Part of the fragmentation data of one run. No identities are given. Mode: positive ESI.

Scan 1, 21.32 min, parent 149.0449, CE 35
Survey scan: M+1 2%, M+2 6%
#peak_mz	Abundance
121.1060	5
132.9836	100

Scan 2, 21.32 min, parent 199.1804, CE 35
#peak_mz	Abundance
100.0329	24
157.9584	100
181.0835	18

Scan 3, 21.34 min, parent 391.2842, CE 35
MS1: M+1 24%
#peak_mz	Abundance
148.9753	100
167.0946	27
259.9700	10
260.7233	15
278.3460	4
278.9721	38
279.9677	4

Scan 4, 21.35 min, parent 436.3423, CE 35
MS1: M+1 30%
#peak_mz	Abundance
390.9531	100

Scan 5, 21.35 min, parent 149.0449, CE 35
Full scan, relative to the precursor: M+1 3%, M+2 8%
#peak_mz	Abundance
121.0177	5
133.0284	100

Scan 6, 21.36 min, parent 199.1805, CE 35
#peak_mz	Abundance
74.0383	66
100.0278	27
157.9614	100
181.1065	20

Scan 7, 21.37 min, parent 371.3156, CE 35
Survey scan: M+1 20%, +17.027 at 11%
#peak_mz	Abundance
111.0380	10
129.0467	38
146.9429	52
240.8968	44
259.0674	100
311.1049	6
324.9607	4
326.0093	7
353.0515	21
354.2501	5
355.1615	48

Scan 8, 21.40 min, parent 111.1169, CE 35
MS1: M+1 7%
#peak_mz	Abundance
69.0558	100
83.0317	4
89.9075	44

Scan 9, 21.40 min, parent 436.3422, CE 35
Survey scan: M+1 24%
#peak_mz	Abundance
390.3780	18
391.0286	100
418.1373	4

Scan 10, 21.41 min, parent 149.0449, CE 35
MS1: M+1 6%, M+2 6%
#peak_mz	Abundance
121.0870	4
133.0011	100

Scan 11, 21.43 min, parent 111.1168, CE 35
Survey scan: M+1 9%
#peak_mz	Abundance
69.0412	100
89.9072	31
90.5495	21
98.8044	11
99.4933	7

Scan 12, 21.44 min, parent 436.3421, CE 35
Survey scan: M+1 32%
#peak_mz	Abundance
390.4500	17
391.1357	100

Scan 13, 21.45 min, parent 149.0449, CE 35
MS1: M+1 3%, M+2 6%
#peak_mz	Abundance
121.0003	7
132.9724	100

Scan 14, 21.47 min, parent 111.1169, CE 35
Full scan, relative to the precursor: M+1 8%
#peak_mz	Abundance
68.9861	46
89.5513	100
90.5418	7
98.3778	32

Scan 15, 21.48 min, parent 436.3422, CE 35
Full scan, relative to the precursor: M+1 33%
#peak_mz	Abundance
390.9216	100

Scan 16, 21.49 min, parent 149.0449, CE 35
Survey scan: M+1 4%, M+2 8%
#peak_mz	Abundance
133.0305	100

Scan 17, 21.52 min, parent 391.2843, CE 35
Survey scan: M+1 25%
#peak_mz	Abundance
149.1195	100
166.9973	20
279.1055	34

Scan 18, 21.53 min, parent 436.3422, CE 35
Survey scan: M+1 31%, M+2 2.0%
#peak_mz	Abundance
390.4120	14
391.0544	100

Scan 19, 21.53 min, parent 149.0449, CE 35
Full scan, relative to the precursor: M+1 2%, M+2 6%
#peak_mz	Abundance
121.1604	5
133.0170	100

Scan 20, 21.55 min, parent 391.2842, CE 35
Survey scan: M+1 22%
#peak_mz	Abundance
149.0490	100
150.1071	4
167.0515	21
260.1543	6
260.7580	13
278.9455	38
373.0249	4

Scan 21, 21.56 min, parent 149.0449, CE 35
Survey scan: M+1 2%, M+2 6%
#peak_mz	Abundance
120.9966	4
133.0215	100

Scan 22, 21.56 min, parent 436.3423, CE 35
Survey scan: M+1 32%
#peak_mz	Abundance
355.0912	5
391.1607	100

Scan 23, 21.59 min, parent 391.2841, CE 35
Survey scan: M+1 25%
#peak_mz	Abundance
149.0211	100
167.0970	20
259.8786	5
278.9374	33

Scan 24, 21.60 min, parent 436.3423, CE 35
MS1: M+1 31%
#peak_mz	Abundance
390.9759	100

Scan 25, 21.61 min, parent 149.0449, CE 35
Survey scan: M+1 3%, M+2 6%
#peak_mz	Abundance
133.0453	100

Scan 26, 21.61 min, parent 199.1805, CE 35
#peak_mz	Abundance
100.0604	22
117.0422	7
158.0832	100
181.0862	20

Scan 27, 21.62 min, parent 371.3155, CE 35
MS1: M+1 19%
#peak_mz	Abundance
111.1419	10
129.0580	42
133.1234	5
147.0033	33
240.8783	27
258.9544	100
326.0745	6
329.7641	8
352.8655	16
355.1264	36

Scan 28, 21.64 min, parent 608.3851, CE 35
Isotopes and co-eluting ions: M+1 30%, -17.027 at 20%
#peak_mz	Abundance
591.2184	100

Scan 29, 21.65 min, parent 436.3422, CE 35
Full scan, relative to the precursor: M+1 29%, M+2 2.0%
#peak_mz	Abundance
390.3345	14
391.1594	100

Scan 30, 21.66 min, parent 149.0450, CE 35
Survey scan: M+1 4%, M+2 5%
#peak_mz	Abundance
133.0765	100

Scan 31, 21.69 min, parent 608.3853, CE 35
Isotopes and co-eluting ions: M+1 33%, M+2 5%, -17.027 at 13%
#peak_mz	Abundance
590.7734	27
591.4088	100

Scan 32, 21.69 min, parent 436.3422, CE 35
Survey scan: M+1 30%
#peak_mz	Abundance
390.3395	16
391.1583	100

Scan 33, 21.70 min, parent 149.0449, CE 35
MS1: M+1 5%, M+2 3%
#peak_mz	Abundance
133.0052	100

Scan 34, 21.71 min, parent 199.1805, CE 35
#peak_mz	Abundance
74.0797	67
100.0508	24
157.9582	100
181.0767	17

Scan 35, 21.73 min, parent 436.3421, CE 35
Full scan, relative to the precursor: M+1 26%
#peak_mz	Abundance
390.3515	16
391.0282	100

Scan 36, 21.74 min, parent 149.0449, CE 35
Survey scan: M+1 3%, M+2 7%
#peak_mz	Abundance
121.1200	5
133.0886	100

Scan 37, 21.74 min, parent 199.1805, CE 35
#peak_mz	Abundance
74.0268	55
100.0855	20
157.9511	100
181.0203	20

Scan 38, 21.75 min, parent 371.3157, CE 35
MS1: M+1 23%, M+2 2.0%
#peak_mz	Abundance
111.0090	9
129.1101	37
147.0985	57
241.0127	21
258.9476	100
329.9041	10
353.1972	10
355.0638	36
359.6626	6

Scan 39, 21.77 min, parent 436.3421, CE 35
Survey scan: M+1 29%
#peak_mz	Abundance
390.4797	18
391.1436	100

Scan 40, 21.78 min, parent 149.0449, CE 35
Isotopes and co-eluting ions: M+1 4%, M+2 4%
#peak_mz	Abundance
121.0849	4
133.0091	100

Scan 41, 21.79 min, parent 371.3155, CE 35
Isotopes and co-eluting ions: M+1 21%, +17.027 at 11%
#peak_mz	Abundance
111.1162	25
128.9954	46
132.9811	8
146.9280	72
259.1672	100
283.1715	5
311.1274	5
329.8089	17
353.0335	18
355.0826	62

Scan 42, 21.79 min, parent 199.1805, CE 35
#peak_mz	Abundance
74.0777	73
100.1248	20
158.0685	100
181.0674	18

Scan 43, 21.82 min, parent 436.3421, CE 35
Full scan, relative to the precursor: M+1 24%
#peak_mz	Abundance
390.9932	100

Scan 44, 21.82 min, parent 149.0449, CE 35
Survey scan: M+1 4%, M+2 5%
#peak_mz	Abundance
121.1508	5
133.0267	100

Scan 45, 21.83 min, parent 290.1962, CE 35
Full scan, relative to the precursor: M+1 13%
#peak_mz	Abundance
109.1010	4
171.1241	6
175.0167	5
212.1091	4
215.7583	11
226.9940	55
230.2130	15
245.1148	28
245.9586	4
247.0422	11
248.9730	100
254.1718	8
262.0320	10
266.8001	16
272.2371	73
273.1501	56
277.3394	6

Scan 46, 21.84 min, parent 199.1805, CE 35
#peak_mz	Abundance
74.0390	69
100.1275	27
117.0089	7
158.0130	100
181.0529	21

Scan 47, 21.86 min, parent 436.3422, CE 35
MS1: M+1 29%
#peak_mz	Abundance
391.0412	100

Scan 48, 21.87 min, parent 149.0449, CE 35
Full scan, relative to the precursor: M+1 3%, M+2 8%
#peak_mz	Abundance
121.0590	5
133.0103	100

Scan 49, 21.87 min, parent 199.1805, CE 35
#peak_mz	Abundance
74.0224	68
100.0312	26
157.9652	100
181.0856	22

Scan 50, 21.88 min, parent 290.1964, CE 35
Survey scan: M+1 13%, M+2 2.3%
#peak_mz	Abundance
100.0447	5
107.9103	9
121.0209	7
169.1778	15
186.9533	8
214.9246	5
226.9747	78
244.8842	79
249.0068	100
255.0321	33
258.3098	7
261.8796	9
270.2448	9
272.1959	32
273.0667	35
275.1591	13
278.8351	9
282.1732	6

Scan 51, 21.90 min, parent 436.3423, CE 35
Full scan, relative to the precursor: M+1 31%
#peak_mz	Abundance
391.1477	100

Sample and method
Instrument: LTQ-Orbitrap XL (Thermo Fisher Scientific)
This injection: blank injection
Dataset: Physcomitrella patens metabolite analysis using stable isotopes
